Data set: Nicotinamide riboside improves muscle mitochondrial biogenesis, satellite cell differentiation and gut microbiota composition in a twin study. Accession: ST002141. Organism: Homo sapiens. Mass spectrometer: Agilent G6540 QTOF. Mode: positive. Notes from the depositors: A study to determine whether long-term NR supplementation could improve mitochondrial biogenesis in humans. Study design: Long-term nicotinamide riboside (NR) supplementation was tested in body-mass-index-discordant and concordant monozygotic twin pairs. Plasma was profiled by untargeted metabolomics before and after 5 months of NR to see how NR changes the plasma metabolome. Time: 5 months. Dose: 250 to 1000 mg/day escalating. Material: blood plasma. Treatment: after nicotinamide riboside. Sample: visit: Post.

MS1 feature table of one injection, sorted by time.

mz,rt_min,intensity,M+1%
243.207,12.22,8.7e2,-
351.330,12.22,7.8e2,-
498.405,12.22,4.6e2,-
251.187,12.22,4.3e2,-
393.322,12.23,4.7e2,-
169.132,12.23,4.4e2,-
172.098,12.23,4.2e2,-
202.179,12.23,3.9e2,-
394.316,12.23,3.9e2,-
363.311,12.24,8.7e2,-
312.161,12.24,7.5e2,-
672.526,12.24,7.5e2,-
453.350,12.24,4.9e2,-
352.313,12.24,4.3e2,-
153.138,12.25,6.0e2,-
256.225,12.25,4.9e2,-
396.330,12.25,4.8e2,-
110.060,12.25,4.2e2,-
408.331,12.26,5.3e2,-
711.212,12.26,3.9e2,-
224.129,12.27,6.7e2,-
209.164,12.27,6.5e2,-
294.253,12.27,4.3e2,-
126.110,12.28,4.2e2,-
227.173,12.29,2.1e3,-
167.155,12.29,6.1e2,-
133.075,12.29,4.8e2,-
388.256,12.29,4.3e2,-
351.327,12.32,8.9e2,-
440.383,12.32,6.4e2,-
170.128,12.32,4.3e2,-
335.276,12.32,4.2e2,-
454.380,12.33,4.8e2,-
144.138,12.33,4.7e2,-
325.204,12.34,5.7e2,-
110.059,12.34,4.9e2,-
484.413,12.34,4.2e2,-
244.263,12.35,6.2e2,-
354.338,12.35,5.2e2,-
164.144,12.35,5.1e2,-
226.120,12.35,4.7e2,-
322.287,12.36,1.0e3,-
256.173,12.36,6.5e2,-
256.263,12.36,6.2e2,-
155.118,12.36,4.7e2,-
255.207,12.36,4.3e2,-
107.069,12.37,6.3e2,-
325.199,12.37,5.0e2,-
272.257,12.38,5.0e2,-
394.165,12.38,4.9e2,-
306.281,12.38,4.3e2,-
201.161,12.38,4.3e2,-
133.077,12.39,4.8e2,-
452.355,12.39,4.1e2,-
462.318,12.40,5.7e2,-
115.087,12.40,3.9e2,-
572.452,12.40,3.8e2,-
272.233,12.41,5.2e2,-
89.060,12.41,4.8e2,-
198.187,12.41,4.5e2,-
363.310,12.42,8.7e2,-
145.076,12.42,6.4e2,-
349.293,12.42,4.9e2,-
223.989,12.42,4.9e2,-
379.314,12.42,4.0e2,-
169.087,12.45,4.0e2,-
225.123,12.46,4.5e2,-
